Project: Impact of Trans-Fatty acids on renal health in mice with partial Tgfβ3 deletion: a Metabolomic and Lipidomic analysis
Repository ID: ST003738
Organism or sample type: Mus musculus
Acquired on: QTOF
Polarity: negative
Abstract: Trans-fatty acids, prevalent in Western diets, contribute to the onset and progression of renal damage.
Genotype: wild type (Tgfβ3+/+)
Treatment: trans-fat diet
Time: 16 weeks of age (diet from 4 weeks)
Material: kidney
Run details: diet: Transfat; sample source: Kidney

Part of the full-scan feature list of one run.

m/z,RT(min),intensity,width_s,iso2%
180.974,24.14,4.4e3,17,-
100.953,24.22,3.9e3,37,-
180.974,24.37,4.8e3,26,-
794.949,24.57,1.3e4,581,-
180.974,24.94,4.6e3,12,-
263.866,25.32,3.9e3,691,-
202.938,25.36,3.4e3,360,-
180.974,25.57,5.5e3,17,-
102.975,25.64,3.5e3,459,-
336.863,25.86,3.6e3,146,-
88.970,25.96,8.1e3,792,-
93.909,26.01,5.8e3,616,-
844.945,26.02,1.1e4,555,-
180.974,26.02,5.7e3,33,-
373.954,26.61,3.4e3,19,-
127.870,26.69,1.5e4,483,-
126.881,26.72,6.7e3,513,-
92.920,26.79,6.7e3,730,-
204.981,26.79,5.8e3,778,-
145.931,26.81,2.4e4,791,-
336.864,26.81,3.6e3,30,-
117.000,26.82,5.5e3,732,-
101.941,26.86,3.0e4,796,-
160.990,26.86,6.3e3,802,-
91.912,26.96,1.6e4,513,-
125.873,27.02,2.1e4,482,-
160.842,27.16,3.6e3,464,-
128.877,27.26,5.0e3,721,-
135.902,27.94,5.9e3,685,-
406.861,27.97,3.8e3,713,-
336.863,28.19,3.8e3,179,-
249.978,28.49,7.0e3,780,-
90.905,28.86,3.5e3,671,-
136.910,28.91,6.1e3,715,-
532.020,29.77,3.8e3,300,-
375.951,29.92,4.2e3,281,-
373.953,29.96,8.8e3,280,-
254.936,30.01,3.7e3,291,-
129.880,30.07,4.9e3,689,-
336.863,30.11,3.5e3,50,-
136.984,30.19,6.8e3,357,-
384.983,30.54,6.0e3,300,-
420.842,30.55,5.9e3,725,-
176.950,30.57,5.1e3,766,-
294.994,30.67,4.4e3,302,-
383.982,30.74,2.2e4,299,-
218.869,30.87,5.8e3,707,-
458.001,30.89,5.9e3,295,-
385.981,30.92,3.6e3,293,-
174.878,30.99,4.4e3,709,-
328.956,31.00,3.5e3,281,-
338.984,31.04,5.5e3,297,-
338.873,31.20,9.8e3,713,-
180.974,31.22,8.6e3,349,-
180.901,31.22,4.6e3,718,-
336.862,31.27,3.6e3,55,-
352.855,31.50,1.1e4,710,-
262.859,31.77,5.3e3,705,-
248.962,32.10,4.7e3,69,-
235.928,32.19,1.4e4,782,-
394.893,32.19,7.1e3,129,-
326.903,32.27,6.0e3,572,-
805.985,32.32,3.8e3,900,-
966.001,32.34,9.2e4,1189,-
328.903,32.45,4.0e3,33,-
396.891,32.47,4.2e3,34,-
104.929,32.49,9.7e3,29,-
340.857,32.50,5.9e3,30,56
338.863,32.57,9.4e3,26,-
102.975,32.59,4.5e3,333,-
188.938,32.60,3.5e3,25,-
190.929,32.62,5.0e4,565,-
336.859,32.62,8.6e3,16,-
258.916,32.62,5.2e3,141,-
472.833,32.64,4.8e3,21,-
93.035,32.67,8.0e3,8,-
342.980,32.67,5.2e3,55,-
121.029,32.69,1.8e4,8,-
317.082,32.69,5.0e3,9,-
442.973,32.69,4.4e3,55,-
151.040,32.69,4.0e3,7,-
289.087,32.70,1.6e4,9,-
197.061,32.70,6.9e3,7,-
292.983,32.70,6.6e3,63,-
92.027,32.70,5.4e3,8,-
392.976,32.70,5.2e3,62,-
320.886,32.72,2.2e4,15,-
213.056,32.72,1.7e4,8,30
409.108,32.72,6.6e3,9,20
288.936,32.72,6.0e3,9,-
319.890,32.72,4.3e3,10,-
390.005,32.72,3.5e3,7,-
174.956,32.74,6.1e4,12,-
130.966,32.74,3.4e4,11,-
304.913,32.74,1.7e4,5,-
136.984,32.74,6.7e3,12,-
242.943,32.74,5.5e3,14,-
164.929,32.74,3.3e3,15,-
180.974,32.75,7.1e3,13,-
242.986,32.75,5.7e3,61,-
